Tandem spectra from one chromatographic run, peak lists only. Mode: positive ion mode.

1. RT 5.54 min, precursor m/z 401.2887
5 to 20% | 161.051 / 195.034 / 339.224 / 345.982 / 349.164 / 357.015 / 367.004 / 369.251 / 382.007 / 382.300 / 399.192 / 399.278 / 399.304
over 20% | 401.287

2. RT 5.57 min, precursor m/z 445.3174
5 to 20% | 188.104 / 245.219 / 277.184 / 277.218 / 298.136 / 351.002 / 360.018 / 376.210 / 383.264 / 397.164 / 412.311 / 443.186 / 443.264
over 20% | 445.313

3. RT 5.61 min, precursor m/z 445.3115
5 to 20% | 154.946 / 179.064 / 259.033 / 282.163 / 289.939 / 300.913 / 329.120 / 361.244 / 402.030 / 411.504 / 427.249 / 443.223 / 443.325
over 20% | 445.311

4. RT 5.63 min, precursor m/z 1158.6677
5 to 20% | 255.236 / 257.101 / 273.238 / 293.119 / 411.236 / 419.299 / 447.257 / 448.261 / 575.307 / 593.322
over 20% | 155.142 / 283.187 / 301.198 / 302.206

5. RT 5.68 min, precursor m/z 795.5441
up to 5% | 117.997 / 143.042 / 146.084 / 175.135 / 184.073 / 265.048 / 275.188 / 393.180 / 429.945 / 443.031 / 448.506 / 536.575
5 to 20% | 791.592
over 20% | 795.542

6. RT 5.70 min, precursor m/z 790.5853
5 to 20% | 286.043 / 309.978 / 341.313 / 435.905 / 749.460 / 773.539
over 20% | 117.090 / 168.041 / 175.133 / 184.072 / 644.011 / 774.037 / 787.630 / 790.590

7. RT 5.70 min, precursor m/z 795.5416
up to 5% | 117.087 / 184.073 / 212.918 / 302.117 / 341.161 / 364.808 / 538.525 / 566.608 / 685.302 / 729.943 / 791.609 / 792.490 / 793.595
over 20% | 795.543

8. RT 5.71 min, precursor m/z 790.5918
over 20% | 151.008 / 168.038 / 177.054 / 184.073 / 198.084 / 234.178 / 334.184 / 461.062 / 601.142 / 601.339 / 706.601 / 773.588 / 786.619 / 790.583

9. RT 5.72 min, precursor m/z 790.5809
5 to 20% | 179.011 / 205.950 / 254.131 / 618.224 / 647.244
over 20% | 124.999 / 160.146 / 175.133 / 184.069 / 285.070 / 497.203 / 607.013 / 644.000 / 790.591

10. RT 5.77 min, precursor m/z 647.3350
5 to 20% | 123.116 / 172.947 / 207.002 / 313.285 / 318.058 / 465.261 / 507.481 / 508.507 / 510.504 / 629.362 / 644.992 / 645.022
over 20% | 317.064 / 644.008

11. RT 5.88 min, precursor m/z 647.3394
5 to 20% | 97.013 / 171.004 / 207.004 / 243.027 / 267.248 / 299.049 / 313.271 / 318.063 / 508.509 / 630.330 / 644.021 / 645.001
over 20% | 281.040 / 317.061

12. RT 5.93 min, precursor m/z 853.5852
up to 5% | 183.083 / 213.105 / 650.963
5 to 20% | 127.037 / 165.071 / 168.064 / 180.931 / 234.036 / 247.841 / 271.145 / 318.071 / 762.872 / 764.095
over 20% | 853.585

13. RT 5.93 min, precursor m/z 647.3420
5 to 20% | 98.982 / 109.031 / 173.017 / 184.075 / 207.006 / 208.003 / 281.046 / 312.290 / 313.275 / 318.063 / 337.108 / 508.495
over 20% | 317.064 / 644.018

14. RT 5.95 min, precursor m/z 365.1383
5 to 20% | 120.033 / 144.097 / 154.945 / 184.069 / 257.029 / 265.002 / 299.000 / 301.014 / 317.190 / 335.037 / 338.216 / 356.216 / 363.250
over 20% | 365.138

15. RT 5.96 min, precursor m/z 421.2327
up to 5% | 164.982 / 169.193 / 183.955 / 237.050 / 337.204 / 378.203 / 419.173 / 419.206
5 to 20% | 146.983 / 155.009 / 221.056 / 321.132 / 419.336
over 20% | 421.232

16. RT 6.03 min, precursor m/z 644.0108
5 to 20% | 145.046 / 207.004 / 225.018 / 236.963 / 281.046 / 313.275 / 316.969 / 437.221 / 465.248 / 625.228 / 629.329 / 641.374
over 20% | 317.065 / 644.010

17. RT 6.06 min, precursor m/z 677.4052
5 to 20% | 168.068 / 207.147 / 253.214 / 337.100 / 365.134 / 477.025 / 537.484 / 540.535 / 637.414
over 20% | 184.075 / 538.516 / 539.510 / 675.548 / 677.408

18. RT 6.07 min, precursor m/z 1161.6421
5 to 20% | 166.074 / 295.224 / 377.263 / 471.288 / 546.799 / 612.934 / 938.533 / 1050.556 / 1104.612 / 1110.712 / 1133.667 / 1157.706 / 1159.694
over 20% | 1161.635

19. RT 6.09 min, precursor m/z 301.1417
5 to 20% | 80.059 / 104.104 / 111.077 / 132.044 / 143.099 / 162.087 / 164.043 / 166.074 / 167.021 / 200.103 / 252.269 / 277.975 / 282.277
over 20% | 301.143

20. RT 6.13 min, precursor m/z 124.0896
up to 5% | 79.056
over 20% | 124.087

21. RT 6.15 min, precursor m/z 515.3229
5 to 20% | 110.071 / 124.993 / 161.049 / 180.955 / 372.376 / 460.244
over 20% | 104.108 / 140.068 / 313.280 / 341.305 / 459.250 / 513.258 / 513.302 / 513.817

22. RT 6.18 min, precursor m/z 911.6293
5 to 20% | 243.025 / 243.282 / 246.165 / 259.091 / 285.206 / 375.935 / 383.762 / 389.213 / 437.200 / 599.261 / 629.463 / 699.015 / 907.482
over 20% | 911.635

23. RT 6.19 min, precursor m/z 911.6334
5 to 20% | 80.951 / 207.014 / 381.260 / 415.880 / 489.298 / 494.369 / 557.803 / 683.852 / 686.671 / 687.197 / 762.331 / 810.677 / 908.495
over 20% | 911.635

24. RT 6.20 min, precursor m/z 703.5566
up to 5% | 120.966 / 124.998 / 127.044 / 145.049 / 370.099 / 560.511
5 to 20% | 360.318 / 561.486 / 644.011
over 20% | 184.072

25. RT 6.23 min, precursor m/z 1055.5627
5 to 20% | 111.044 / 129.060 / 140.105 / 159.091 / 170.090 / 214.114 / 359.159 / 377.185 / 518.319 / 561.242 / 745.440 / 1017.260
over 20% | 213.111 / 231.124

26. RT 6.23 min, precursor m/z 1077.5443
5 to 20% | 104.107 / 140.056 / 213.112 / 341.173 / 495.305 / 562.048 / 842.617 / 883.123 / 1031.651 / 1046.912 / 1047.163 / 1074.044 / 1074.616
over 20% | 1077.547

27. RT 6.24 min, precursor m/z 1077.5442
5 to 20% | 85.031 / 183.067 / 196.141 / 219.012 / 231.125 / 364.285 / 399.164 / 498.587 / 518.330 / 519.278 / 521.321 / 783.840 / 1074.604
over 20% | 1077.547

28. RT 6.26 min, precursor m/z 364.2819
5 to 20% | 80.947 / 125.072 / 129.101 / 182.097 / 189.931 / 239.126 / 264.023 / 298.870 / 310.241 / 310.745 / 329.174 / 342.878 / 362.171
over 20% | 364.280

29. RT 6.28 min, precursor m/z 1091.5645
5 to 20% | 148.073 / 213.109 / 214.118 / 231.127 / 233.124 / 294.939 / 393.169 / 443.152 / 466.308 / 498.823 / 532.313 / 603.270 / 885.961
over 20% | 1091.557

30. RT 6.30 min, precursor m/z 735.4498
5 to 20% | 89.047 / 133.095 / 184.085 / 302.212 / 591.459 / 591.519 / 591.548 / 592.525 / 592.562 / 690.429 / 732.484 / 732.560
over 20% | 689.448 / 735.451

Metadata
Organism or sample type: Homo sapiens
Mass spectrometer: impact
Run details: material: feces; method: C18 reverse phase, ESI positive, Maxis Impact HD; clinical group: healthy; extract: ethanol-water (9:1); time: day 12
Title: Malawi Legume Study
